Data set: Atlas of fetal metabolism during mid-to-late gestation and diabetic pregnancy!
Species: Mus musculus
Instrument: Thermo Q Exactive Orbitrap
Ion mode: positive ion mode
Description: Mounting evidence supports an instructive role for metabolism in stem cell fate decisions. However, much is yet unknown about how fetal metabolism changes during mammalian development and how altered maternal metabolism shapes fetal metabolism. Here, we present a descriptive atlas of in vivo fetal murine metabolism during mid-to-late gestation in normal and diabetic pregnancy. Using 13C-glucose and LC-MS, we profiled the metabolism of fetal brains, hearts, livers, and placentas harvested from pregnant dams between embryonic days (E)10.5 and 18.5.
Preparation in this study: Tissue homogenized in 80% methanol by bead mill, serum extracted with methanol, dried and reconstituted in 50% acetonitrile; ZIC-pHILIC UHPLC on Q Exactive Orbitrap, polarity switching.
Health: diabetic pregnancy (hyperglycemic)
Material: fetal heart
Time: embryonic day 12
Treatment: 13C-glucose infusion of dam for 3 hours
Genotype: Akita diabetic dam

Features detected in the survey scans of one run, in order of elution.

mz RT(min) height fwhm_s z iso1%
590.3610 1.32 1.3e6 9 - -
118.0866 1.32 4.4e5 49 - -
532.3555 1.37 1.2e6 12 - -
363.2377 1.37 9.4e5 11 - -
384.5822 1.37 7.2e5 17 - -
836.5448 1.37 5.8e5 11 - -
504.3240 1.42 1.0e8 17 1 32
654.3321 1.42 4.6e7 17 1 36
638.3373 1.42 3.9e6 17 1 41
294.8611 1.42 3.6e6 14 3 54
389.2538 1.42 3.6e6 14 3 70
637.3040 1.42 3.2e6 17 1 35
351.2433 1.42 2.9e6 14 3 68
72.7030 1.42 2.7e6 14 - -
904.5913 1.42 1.9e6 14 1 48
263.6844 1.42 1.6e6 11 2 31
292.1923 1.42 1.6e6 11 - -
290.1890 1.42 1.4e6 14 - -
334.4787 1.42 1.3e6 17 - -
540.4261 1.42 1.2e6 19 1 35
445.6363 1.42 1.2e6 14 3 90
334.7299 1.42 1.1e6 14 - -
724.5277 1.42 1.0e6 28 1 51
72.8145 1.42 8.9e5 14 - -
483.6472 1.42 8.2e5 17 3 85
672.3425 1.42 7.7e5 19 - -
350.2067 1.42 7.7e5 19 - -
750.5429 1.42 7.2e5 30 1 54
621.3100 1.42 7.1e5 17 - -
973.5877 1.42 7.1e5 11 - -
702.2136 1.42 7.1e5 19 1 58
748.5276 1.42 6.7e5 22 1 50
764.5214 1.42 6.4e5 28 - -
427.2647 1.42 5.4e5 11 - -
758.2221 1.42 5.0e5 11 - -
718.5391 1.42 3.9e5 30 - -
502.3166 1.46 1.0e8 19 1 32
338.3416 1.46 1.5e7 27 1 23
384.7721 1.46 9.1e6 22 2 46
300.1987 1.46 5.9e6 19 2 34
256.8506 1.46 5.0e6 17 3 51
441.7880 1.46 4.6e6 17 2 56
806.5695 1.46 3.6e6 22 1 51
808.5846 1.46 3.4e6 22 1 46
526.3611 1.46 2.6e6 16 2 55
583.3773 1.46 1.8e6 13 2 68
531.4082 1.46 1.6e6 19 1 30
391.2844 1.46 1.5e6 16 1 28
902.5802 1.46 1.5e6 13 1 64
434.7803 1.46 1.4e6 22 2 54
506.2545 1.46 1.4e6 22 - -
832.5849 1.46 1.2e6 22 - -
780.5536 1.46 1.1e6 22 1 52
667.9502 1.46 9.4e5 19 - -
680.4800 1.46 9.0e5 17 - -
830.5701 1.46 8.7e5 16 - -
836.6143 1.46 8.0e5 24 - -
628.1955 1.46 8.0e5 19 - -
336.5680 1.46 7.5e5 11 - -
504.8494 1.46 6.9e5 16 - -
568.4573 1.46 6.4e5 14 1 44
540.3633 1.46 5.1e5 11 - -
752.5587 1.46 5.0e5 38 - -
740.5216 1.46 4.9e5 33 - -
463.7832 1.46 4.8e5 17 - -
419.7747 1.46 4.7e5 11 - -
491.7963 1.46 4.3e5 11 - -
189.1122 1.46 4.0e5 34 - -
630.1933 1.46 3.9e5 11 - -
452.3218 1.51 4.1e7 22 1 24
619.6137 1.51 1.7e7 22 1 42
760.5849 1.51 1.5e7 30 1 45
485.2898 1.51 1.5e7 22 1 34
768.5698 1.51 9.5e6 22 1 53
918.5775 1.51 8.7e6 19 1 51
782.5695 1.51 7.5e6 24 1 51
732.5537 1.51 6.3e6 24 1 40
786.6007 1.51 5.4e6 30 1 50
784.5850 1.51 5.0e6 22 1 49
310.3103 1.51 4.1e6 32 - -
788.6160 1.51 3.4e6 32 1 49
766.5589 1.51 2.5e6 22 1 50
450.3790 1.51 2.3e6 30 1 30
599.3907 1.51 1.7e6 19 1 39
834.6004 1.51 1.7e6 22 1 43
756.5537 1.51 1.7e6 27 1 49
293.1908 1.51 1.6e6 32 2 34
336.3260 1.51 1.5e6 27 1 26
419.3158 1.51 1.3e6 16 - -
916.5621 1.51 1.3e6 19 1 64
730.5380 1.51 1.1e6 24 1 45
282.2485 1.51 1.1e6 13 - -
337.2009 1.51 9.8e5 27 - -
522.2488 1.51 8.6e5 22 - -
383.7643 1.51 8.4e5 22 - -
355.3682 1.51 7.9e5 32 - -
376.3421 1.51 7.7e5 108 - -
91.2872 1.51 7.3e5 27 - -
488.3587 1.51 7.1e5 13 - -
725.4681 1.51 7.0e5 13 - -
